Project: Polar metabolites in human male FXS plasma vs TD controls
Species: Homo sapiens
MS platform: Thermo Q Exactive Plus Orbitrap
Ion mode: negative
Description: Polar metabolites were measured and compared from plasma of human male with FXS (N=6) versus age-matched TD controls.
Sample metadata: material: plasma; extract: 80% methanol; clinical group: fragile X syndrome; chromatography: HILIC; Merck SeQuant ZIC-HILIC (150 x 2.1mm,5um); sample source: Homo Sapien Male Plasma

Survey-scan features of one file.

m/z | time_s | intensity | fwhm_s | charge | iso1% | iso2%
241.084 | 582 | 1.7e5 | 4 | - | - | -
177.041 | 582 | 1.5e5 | 7 | - | - | -
162.030 | 582 | 1.5e5 | 14 | - | - | -
97.003 | 582 | 1.4e5 | 6 | - | - | -
182.046 | 582 | 1.4e5 | 13 | - | - | -
151.061 | 582 | 1.4e5 | 12 | - | - | -
153.030 | 582 | 1.3e5 | 30 | - | - | -
223.073 | 582 | 1.2e5 | 7 | - | - | -
220.084 | 582 | 1.1e5 | 7 | - | - | -
94.991 | 582 | 1.1e5 | 7 | - | - | -
267.100 | 582 | 9.9e4 | 7 | - | - | -
126.019 | 582 | 9.9e4 | 26 | - | - | -
246.099 | 582 | 9.4e4 | 9 | - | - | -
430.836 | 582 | 9.3e4 | 56 | - | - | -
165.066 | 582 | 9.3e4 | 71 | - | - | -
144.066 | 582 | 8.9e4 | 105 | - | - | -
249.089 | 582 | 8.6e4 | 4 | - | - | -
372.866 | 582 | 8.4e4 | 68 | - | - | -
227.068 | 582 | 7.9e4 | 7 | - | - | -
221.067 | 582 | 7.6e4 | 9 | - | - | -
148.014 | 582 | 7.5e4 | 16 | - | - | -
187.081 | 582 | 7.2e4 | 6 | - | - | -
242.068 | 582 | 7.1e4 | 4 | - | - | -
122.054 | 582 | 7.0e4 | 10 | - | - | -
193.091 | 582 | 6.9e4 | 22 | - | - | -
165.018 | 584 | 1.6e5 | 58 | - | - | -
197.083 | 584 | 8.4e4 | 12 | - | - | -
136.039 | 584 | 6.8e4 | 19 | - | - | -
192.087 | 585 | 8.1e5 | 98 | - | - | -
308.099 | 585 | 1.6e5 | 9 | - | - | -
94.950 | 585 | 8.6e4 | 14 | - | - | -
287.912 | 585 | 7.6e4 | 88 | - | - | -
261.008 | 586 | 1.5e5 | 14 | 1 | 8 | -
370.869 | 587 | 4.4e5 | 85 | - | - | -
96.959 | 587 | 3.4e5 | 12 | - | - | -
78.973 | 587 | 8.2e4 | 14 | - | - | -
353.073 | 587 | 6.8e4 | 12 | - | - | -
89.013 | 588 | 1.8e5 | 16 | - | - | -
142.980 | 588 | 1.1e5 | 22 | - | - | -
172.951 | 588 | 9.5e4 | 9 | - | - | -
203.067 | 588 | 6.6e4 | 9 | - | - | -
330.902 | 588 | 8.3e4 | 31 | 1 | 13 | 14
96.968 | 590 | 8.2e5 | 22 | - | - | -
262.076 | 590 | 1.2e5 | 12 | - | - | -
161.008 | 590 | 1.2e5 | 10 | - | - | -
175.954 | 590 | 8.8e4 | 9 | - | - | -
352.858 | 590 | 7.9e4 | 57 | 1 | 18 | 14
78.958 | 591 | 5.6e5 | 17 | - | - | -
210.931 | 591 | 4.1e5 | 102 | - | - | -
154.086 | 591 | 8.5e4 | 13 | - | - | -
174.946 | 593 | 4.9e5 | 69 | - | - | -
152.985 | 594 | 3.4e5 | 12 | - | - | -
252.924 | 594 | 2.7e5 | 35 | - | - | -
562.858 | 594 | 1.3e5 | 33 | - | - | -
411.090 | 594 | 1.3e5 | 66 | - | - | -
205.010 | 594 | 1.2e5 | 14 | - | - | -
185.111 | 594 | 9.0e4 | 65 | - | - | -
312.891 | 594 | 1.6e5 | 33 | - | - | -
430.988 | 594 | 7.7e4 | 13 | - | - | -
508.966 | 594 | 7.5e4 | 13 | - | - | -
93.033 | 595 | 6.2e5 | 50 | - | - | -
207.014 | 595 | 2.1e5 | 13 | - | - | -
209.934 | 595 | 1.1e5 | 81 | - | - | -
124.006 | 595 | 1.1e5 | 71 | - | - | -
485.134 | 595 | 1.1e5 | 23 | - | - | -
148.014 | 595 | 8.9e4 | 9 | - | - | -
298.156 | 595 | 8.4e4 | 26 | - | - | -
138.055 | 595 | 8.2e4 | 7 | - | - | -
103.998 | 595 | 8.0e4 | 58 | - | - | -
100.003 | 595 | 7.9e4 | 7 | - | - | -
294.179 | 595 | 7.0e4 | 102 | - | - | -
266.056 | 595 | 6.6e4 | 14 | - | - | -
499.150 | 596 | 9.7e4 | 39 | - | - | -
121.040 | 597 | 8.5e5 | 36 | - | - | -
186.078 | 597 | 8.5e5 | 7 | - | - | -
107.043 | 597 | 7.3e5 | 6 | - | - | -
162.066 | 597 | 5.9e5 | 7 | - | - | -
78.958 | 597 | 5.7e5 | 6 | - | - | -
177.077 | 597 | 5.0e5 | 7 | - | - | -
198.078 | 597 | 5.0e5 | 7 | - | - | -
146.035 | 597 | 4.4e5 | 9 | - | - | -
214.073 | 597 | 4.0e5 | 6 | - | - | -
146.071 | 597 | 3.9e5 | 7 | - | - | -
210.078 | 597 | 3.3e5 | 7 | - | - | -
213.089 | 597 | 3.2e5 | 6 | - | - | -
201.078 | 597 | 3.1e5 | 9 | - | - | -
185.083 | 597 | 3.0e5 | 7 | - | - | -
225.089 | 597 | 3.0e5 | 6 | - | - | -
108.055 | 597 | 2.9e5 | 9 | - | - | -
174.066 | 597 | 2.7e5 | 6 | - | - | -
183.067 | 597 | 2.7e5 | 7 | - | - | -
228.089 | 597 | 2.7e5 | 3 | 1 | 3 | -
196.062 | 597 | 2.6e5 | 7 | - | - | -
89.013 | 597 | 2.6e5 | 6 | - | - | -
156.056 | 597 | 2.3e5 | 7 | - | - | -
191.093 | 597 | 2.3e5 | 7 | - | - | -
119.060 | 597 | 2.3e5 | 6 | - | - | -
162.078 | 597 | 2.2e5 | 9 | - | - | -
161.082 | 597 | 2.2e5 | 7 | - | - | -
200.057 | 597 | 2.2e5 | 16 | - | - | -
211.073 | 597 | 2.2e5 | 7 | - | - | -
212.094 | 597 | 2.1e5 | 7 | - | - | -
169.051 | 597 | 2.1e5 | 6 | - | - | -
164.082 | 597 | 2.0e5 | 33 | - | - | -
155.035 | 597 | 2.0e5 | 6 | - | - | -
140.046 | 597 | 1.9e5 | 7 | - | - | -
237.091 | 597 | 1.9e5 | 36 | - | - | -
230.104 | 597 | 1.8e5 | 3 | - | - | -
239.105 | 597 | 1.8e5 | 3 | - | - | -
142.040 | 597 | 1.7e5 | 7 | - | - | -
148.062 | 597 | 1.7e5 | 7 | - | - | -
217.072 | 597 | 1.6e5 | 7 | - | - | -
229.084 | 597 | 1.6e5 | 3 | - | - | -
241.084 | 597 | 1.6e5 | 3 | - | - | -
243.100 | 597 | 1.6e5 | 6 | - | - | -
232.084 | 597 | 1.5e5 | 3 | - | - | -
242.104 | 597 | 1.5e5 | 4 | - | - | -
98.035 | 597 | 1.4e5 | 20 | - | - | -
188.093 | 597 | 1.4e5 | 16 | - | - | -
252.100 | 597 | 1.4e5 | 3 | - | - | -
135.970 | 597 | 1.4e5 | 170 | - | - | -
248.080 | 597 | 1.3e5 | 10 | - | - | -
223.073 | 597 | 1.2e5 | 6 | - | - | -
147.055 | 597 | 1.2e5 | 27 | - | - | -
251.105 | 597 | 1.2e5 | 4 | - | - | -
353.011 | 597 | 1.2e5 | 13 | 1 | 15 | -
178.072 | 597 | 1.0e5 | 7 | - | - | -
227.105 | 597 | 1.0e5 | 4 | - | - | -
227.068 | 597 | 1.0e5 | 4 | - | - | -
257.116 | 597 | 8.7e4 | 4 | - | - | -
264.100 | 597 | 8.4e4 | 4 | - | - | -
141.066 | 597 | 8.2e4 | 14 | - | - | -
226.084 | 597 | 7.9e4 | 4 | - | - | -
153.066 | 597 | 7.8e4 | 13 | - | - | -
258.100 | 597 | 7.6e4 | 4 | - | - | -
215.068 | 597 | 7.5e4 | 6 | - | - | -
227.093 | 597 | 7.5e4 | 4 | - | - | -
95.060 | 597 | 7.3e4 | 7 | - | - | -
249.089 | 597 | 7.3e4 | 4 | - | - | -
231.088 | 597 | 7.2e4 | 4 | - | - | -
233.068 | 597 | 6.8e4 | 3 | - | - | -
253.121 | 597 | 6.8e4 | 4 | - | - | -
221.067 | 597 | 6.8e4 | 4 | - | - | -
271.095 | 597 | 6.7e4 | 4 | - | - | -
433.012 | 597 | 1.6e5 | 14 | - | - | -
315.061 | 597 | 7.7e4 | 13 | - | - | -
408.899 | 598 | 1.7e5 | 23 | - | - | -
95.012 | 598 | 8.0e4 | 42 | - | - | -
96.968 | 600 | 8.2e5 | 48 | - | - | -
237.124 | 600 | 5.8e5 | 111 | 1 | 17 | -
189.051 | 600 | 2.9e5 | 14 | - | - | -
94.991 | 600 | 1.6e5 | 9 | - | - | -
366.053 | 600 | 7.5e4 | 57 | - | - | -
427.966 | 601 | 7.3e5 | 26 | 1 | 12 | 15
482.103 | 601 | 8.6e4 | 19 | - | - | -
444.969 | 603 | 8.2e4 | 23 | - | - | -
307.151 | 603 | 8.6e4 | 12 | - | - | -
131.035 | 604 | 6.9e5 | 7 | - | - | -
133.051 | 604 | 5.0e5 | 6 | - | - | -
120.019 | 604 | 1.2e5 | 7 | - | - | -
132.019 | 604 | 1.2e5 | 7 | - | - | -
205.073 | 604 | 1.1e5 | 7 | - | - | -
94.040 | 604 | 1.1e5 | 4 | - | - | -
78.958 | 605 | 5.3e5 | 6 | - | - | -
222.484 | 605 | 1.3e5 | 16 | - | - | -
137.023 | 605 | 9.2e4 | 32 | - | - | -
204.089 | 605 | 8.1e4 | 7 | - | - | -
178.072 | 605 | 7.2e4 | 9 | - | - | -
213.985 | 607 | 6.0e5 | 13 | - | - | -
175.035 | 607 | 7.1e4 | 9 | - | - | -
101.023 | 608 | 6.3e5 | 26 | - | - | -
139.006 | 608 | 2.1e5 | 38 | - | - | -
166.017 | 608 | 1.0e5 | 56 | - | - | -
175.953 | 608 | 8.2e4 | 45 | - | - | -
154.086 | 608 | 6.7e4 | 14 | - | - | -
213.007 | 610 | 1.4e5 | 13 | - | - | -
172.949 | 610 | 1.1e5 | 39 | - | - | -
154.959 | 610 | 8.0e4 | 35 | - | - | -
199.062 | 611 | 1.5e5 | 14 | - | - | -
199.073 | 611 | 1.3e5 | 12 | - | - | -
205.073 | 611 | 1.3e5 | 19 | - | - | -
178.061 | 611 | 1.2e5 | 20 | - | - | -
176.046 | 611 | 1.1e5 | 9 | - | - | -
169.051 | 611 | 1.1e5 | 10 | - | - | -
182.046 | 611 | 9.7e4 | 12 | - | - | -
185.046 | 611 | 9.6e4 | 12 | - | - | -
218.068 | 611 | 8.7e4 | 9 | - | - | -
176.057 | 611 | 8.4e4 | 9 | - | - | -
138.019 | 611 | 7.8e4 | 87 | - | - | -
215.068 | 611 | 7.3e4 | 10 | - | - | -
122.071 | 611 | 7.2e4 | 12 | - | - | -
164.071 | 611 | 6.8e4 | 29 | - | - | -
425.081 | 613 | 8.1e5 | 11 | 1 | 16 | 8
84.942 | 613 | 7.6e4 | 29 | - | - | -
303.084 | 613 | 1.2e5 | 10 | 1 | 11 | -
94.991 | 614 | 1.5e5 | 6 | - | - | -
136.039 | 614 | 7.2e4 | 32 | - | - | -
367.028 | 614 | 7.0e4 | 10 | - | - | -
275.089 | 614 | 7.1e4 | 12 | - | - | -
209.030 | 616 | 2.0e5 | 14 | - | - | -
133.051 | 617 | 7.6e5 | 12 | - | - | -
212.094 | 617 | 2.0e5 | 6 | - | - | -
162.078 | 617 | 1.2e5 | 9 | - | - | -
154.086 | 617 | 8.2e4 | 9 | - | - | -
153.030 | 617 | 7.8e4 | 12 | - | - | -
182.046 | 617 | 7.1e4 | 6 | - | - | -
162.959 | 617 | 7.0e4 | 25 | - | - | -
215.056 | 617 | 6.8e4 | 23 | - | - | -
368.059 | 617 | 3.6e5 | 12 | 1 | 12 | 12
172.964 | 618 | 9.5e4 | 7 | - | - | -
80.964 | 620 | 5.8e5 | 27 | - | - | -
136.006 | 620 | 2.8e5 | 12 | - | - | -
149.008 | 620 | 1.2e5 | 12 | - | - | -
101.023 | 621 | 6.7e5 | 12 | - | - | -
200.968 | 621 | 9.0e4 | 13 | - | - | -
112.936 | 621 | 8.7e4 | 9 | - | - | -
94.991 | 623 | 1.8e5 | 7 | - | - | -
78.973 | 623 | 7.2e4 | 52 | - | - | -
133.051 | 624 | 7.5e5 | 6 | - | - | -
200.057 | 624 | 1.6e5 | 7 | - | - | -
140.045 | 624 | 1.6e5 | 7 | - | - | -
97.003 | 624 | 1.0e5 | 7 | - | - | -
82.945 | 624 | 8.9e4 | 59 | - | - | -
126.018 | 624 | 8.3e4 | 6 | - | - | -
221.068 | 624 | 7.0e4 | 4 | - | - | -
157.061 | 624 | 6.9e4 | 13 | - | - | -
181.071 | 626 | 9.2e4 | 45 | - | - | -
167.020 | 626 | 8.7e4 | 16 | - | - | -
94.976 | 627 | 1.9e5 | 10 | - | - | -
94.991 | 627 | 1.8e5 | 4 | - | - | -
168.980 | 627 | 1.0e5 | 9 | - | - | -
154.086 | 629 | 7.3e4 | 20 | - | - | -
78.958 | 630 | 4.6e5 | 20 | - | - | -
122.975 | 630 | 1.3e5 | 27 | - | - | -
328.925 | 630 | 8.5e4 | 94 | - | - | -
134.959 | 630 | 8.5e4 | 48 | - | - | -
139.039 | 630 | 7.5e4 | 6 | - | - | -
152.001 | 631 | 4.2e5 | 95 | - | - | -
74.992 | 631 | 2.2e5 | 56 | - | - | -
140.034 | 631 | 7.7e4 | 69 | - | - | -
91.039 | 631 | 6.7e4 | 12 | - | - | -
162.066 | 633 | 5.9e5 | 7 | - | - | -
173.046 | 633 | 4.7e5 | 7 | - | - | -
187.062 | 633 | 4.5e5 | 9 | - | - | -
144.056 | 633 | 4.4e5 | 7 | - | - | -
133.040 | 633 | 3.8e5 | 9 | - | - | -
158.046 | 633 | 3.6e5 | 7 | - | - | -
190.073 | 633 | 3.1e5 | 9 | - | - | -
210.078 | 633 | 2.9e5 | 7 | - | - | -
228.089 | 633 | 2.3e5 | 7 | - | - | -
185.082 | 633 | 2.3e5 | 17 | - | - | -
155.035 | 633 | 2.2e5 | 7 | - | - | -
156.056 | 633 | 2.0e5 | 7 | - | - | -
200.057 | 633 | 2.0e5 | 7 | - | - | -
147.030 | 633 | 2.0e5 | 10 | - | - | -
211.073 | 633 | 2.0e5 | 7 | - | - | -
119.060 | 633 | 1.9e5 | 7 | - | - | -
183.067 | 633 | 1.9e5 | 9 | - | - | -
199.062 | 633 | 1.8e5 | 7 | - | - | -
176.046 | 633 | 1.7e5 | 7 | - | - | -
158.035 | 633 | 1.7e5 | 9 | - | - | -
204.089 | 633 | 1.7e5 | 7 | - | - | -
199.073 | 633 | 1.7e5 | 7 | - | - | -
169.051 | 633 | 1.5e5 | 7 | - | - | -
203.093 | 633 | 1.5e5 | 7 | - | - | -
243.100 | 633 | 1.5e5 | 4 | - | - | -
191.093 | 633 | 1.4e5 | 9 | - | - | -
226.073 | 633 | 1.4e5 | 10 | - | - | -
165.077 | 633 | 1.3e5 | 6 | - | - | -
135.067 | 633 | 1.3e5 | 9 | - | - | -
213.078 | 633 | 1.3e5 | 9 | - | - | -
172.051 | 633 | 1.3e5 | 7 | - | - | -
203.057 | 633 | 1.2e5 | 10 | - | - | -
176.082 | 633 | 1.2e5 | 9 | - | - | -
253.084 | 633 | 1.1e5 | 7 | - | - | -
217.072 | 633 | 1.1e5 | 10 | - | - | -
218.068 | 633 | 1.0e5 | 7 | - | - | -
227.068 | 633 | 9.4e4 | 4 | - | - | -
246.099 | 633 | 9.4e4 | 7 | - | - | -
178.072 | 633 | 8.8e4 | 9 | - | - | -
115.029 | 633 | 8.8e4 | 6 | - | - | -
181.051 | 633 | 8.7e4 | 7 | - | - | -
269.116 | 633 | 8.5e4 | 9 | - | - | -
148.014 | 633 | 7.6e4 | 16 | - | - | -
222.078 | 633 | 7.4e4 | 9 | - | - | -
282.111 | 633 | 7.2e4 | 12 | - | - | -
256.991 | 633 | 4.7e5 | 25 | - | - | -
136.051 | 634 | 9.0e5 | 9 | - | - | -
121.040 | 634 | 8.8e5 | 23 | - | - | -
108.019 | 634 | 7.0e5 | 9 | - | - | -
175.062 | 634 | 6.7e5 | 9 | - | - | -
124.050 | 634 | 5.4e5 | 9 | - | - | -
189.077 | 634 | 5.1e5 | 9 | - | - | -
149.046 | 634 | 4.9e5 | 9 | - | - | -
110.035 | 634 | 4.3e5 | 9 | - | - | -
95.024 | 634 | 4.2e5 | 9 | - | - | -
146.035 | 634 | 4.0e5 | 9 | - | - | -
116.024 | 634 | 3.7e5 | 9 | - | - | -
125.034 | 634 | 3.6e5 | 9 | - | - | -
94.003 | 634 | 3.2e5 | 9 | - | - | -
99.019 | 634 | 3.1e5 | 17 | - | - | -
164.046 | 634 | 2.9e5 | 7 | - | - | -
123.019 | 634 | 2.5e5 | 9 | - | - | -
134.071 | 634 | 2.5e5 | 9 | - | - | -
188.057 | 634 | 2.4e5 | 9 | - | - | -
138.030 | 634 | 2.3e5 | 7 | - | - | -
120.019 | 634 | 2.3e5 | 7 | - | - | -
205.035 | 634 | 2.3e5 | 23 | - | - | -
152.046 | 634 | 2.2e5 | 7 | - | - | -
138.066 | 634 | 2.2e5 | 9 | - | - | -
174.066 | 634 | 2.0e5 | 9 | - | - | -
166.061 | 634 | 2.0e5 | 16 | - | - | -
113.034 | 634 | 2.0e5 | 9 | - | - | -
160.062 | 634 | 2.0e5 | 10 | - | - | -
205.073 | 634 | 1.9e5 | 7 | - | - | -
178.061 | 634 | 1.9e5 | 9 | - | - | -
164.082 | 634 | 1.7e5 | 7 | - | - | -
162.077 | 634 | 1.5e5 | 7 | - | - | -
148.062 | 634 | 1.4e5 | 10 | - | - | -
176.057 | 634 | 1.4e5 | 9 | - | - | -
185.046 | 634 | 1.4e5 | 9 | - | - | -
149.035 | 634 | 1.3e5 | 7 | - | - | -
104.024 | 634 | 1.3e5 | 6 | - | - | -
177.041 | 634 | 1.3e5 | 7 | - | - | -
188.093 | 634 | 1.3e5 | 10 | - | - | -
140.045 | 634 | 1.2e5 | 6 | - | - | -
172.949 | 634 | 1.1e5 | 14 | - | - | -
149.054 | 634 | 9.5e4 | 7 | - | - | -
187.073 | 634 | 9.5e4 | 7 | - | - | -
167.057 | 634 | 9.3e4 | 10 | - | - | -
124.006 | 634 | 9.0e4 | 26 | - | - | -
151.039 | 634 | 8.9e4 | 92 | - | - | -
201.089 | 634 | 8.9e4 | 6 | - | - | -
95.060 | 634 | 7.9e4 | 14 | - | - | -
141.066 | 634 | 7.8e4 | 45 | - | - | -
94.974 | 634 | 7.3e4 | 14 | - | - | -
153.066 | 634 | 7.2e4 | 13 | - | - | -
215.056 | 634 | 7.1e4 | 12 | - | - | -
101.023 | 636 | 6.8e5 | 27 | - | - | -
273.073 | 636 | 3.6e5 | 14 | - | - | -
97.039 | 636 | 2.8e5 | 9 | - | - | -
142.040 | 636 | 2.0e5 | 9 | - | - | -
94.992 | 636 | 1.9e5 | 9 | - | - | -
232.084 | 636 | 1.3e5 | 8 | - | - | -
190.062 | 636 | 1.1e5 | 7 | - | - | -
168.041 | 636 | 1.1e5 | 6 | - | - | -
79.029 | 636 | 1.1e5 | 9 | - | - | -
155.045 | 636 | 9.7e4 | 12 | - | - | -
189.041 | 636 | 9.5e4 | 6 | - | - | -
117.045 | 636 | 9.4e4 | 7 | - | - | -
220.084 | 636 | 9.1e4 | 7 | - | - | -
115.050 | 636 | 7.3e4 | 20 | - | - | -
236.023 | 637 | 8.5e4 | 13 | - | - | -
96.959 | 639 | 5.0e5 | 10 | - | - | -
100.984 | 639 | 1.0e5 | 69 | - | - | -
94.950 | 639 | 7.1e4 | 25 | - | - | -
288.950 | 640 | 3.3e5 | 10 | - | - | -
156.951 | 640 | 8.6e4 | 7 | - | - | -
170.081 | 640 | 7.5e4 | 7 | - | - | -
172.951 | 642 | 9.4e4 | 7 | - | - | -
340.931 | 642 | 1.9e5 | 10 | 1 | 17 | 14
259.013 | 643 | 1.5e5 | 9 | - | - | -
418.908 | 643 | 1.2e5 | 6 | - | - | -
262.953 | 643 | 1.0e5 | 7 | - | - | -
287.954 | 643 | 7.7e4 | 10 | - | - | -
366.927 | 643 | 6.7e4 | 10 | 1 | 19 | -
484.880 | 643 | 4.1e5 | 7 | 1 | 28 | 19
137.939 | 644 | 4.1e5 | 6 | - | - | -
234.913 | 644 | 3.2e5 | 6 | - | - | -
351.057 | 644 | 2.1e5 | 7 | 1 | 10 | -
312.892 | 644 | 1.6e5 | 6 | - | - | -
142.980 | 644 | 1.4e5 | 10 | - | - | -
165.040 | 644 | 1.3e5 | 26 | - | - | -
330.902 | 644 | 8.5e4 | 6 | - | - | -
103.998 | 644 | 7.5e4 | 13 | - | - | -
91.039 | 644 | 7.1e4 | 6 | - | - | -
426.880 | 645 | 1.7e5 | 6 | 1 | 25 | -
348.903 | 646 | 7.3e5 | 7 | 1 | 17 | 14
305.063 | 646 | 3.2e5 | 7 | 1 | 17 | -
216.918 | 646 | 7.5e4 | 6 | - | - | -
270.925 | 646 | 8.8e5 | 13 | - | - | -
330.892 | 646 | 3.7e5 | 13 | 1 | 16 | 15
408.869 | 646 | 8.3e4 | 7 | 1 | 25 | -
136.050 | 647 | 6.9e5 | 9 | - | - | -
113.023 | 647 | 6.6e5 | 269 | - | - | -
98.963 | 647 | 5.9e5 | 4 | - | - | -
253.914 | 647 | 4.7e5 | 12 | 1 | 16 | -
271.925 | 647 | 1.1e5 | 6 | - | - | -
168.980 | 647 | 1.0e5 | 13 | - | - | -
292.087 | 647 | 8.6e4 | 12 | - | - | -
155.045 | 647 | 6.8e4 | 7 | - | - | -
238.891 | 648 | 7.8e4 | 15 | - | - | -
79.956 | 649 | 4.1e5 | 7 | - | - | -
118.941 | 649 | 3.3e5 | 17 | - | - | -
135.019 | 649 | 1.1e5 | 14 | - | - | -
218.944 | 649 | 7.5e4 | 9 | - | - | -
133.051 | 650 | 8.9e5 | 13 | - | - | -
138.970 | 650 | 8.5e5 | 7 | - | - | -
108.019 | 650 | 7.9e5 | 9 | - | - | -
176.933 | 650 | 7.4e5 | 10 | - | - | -
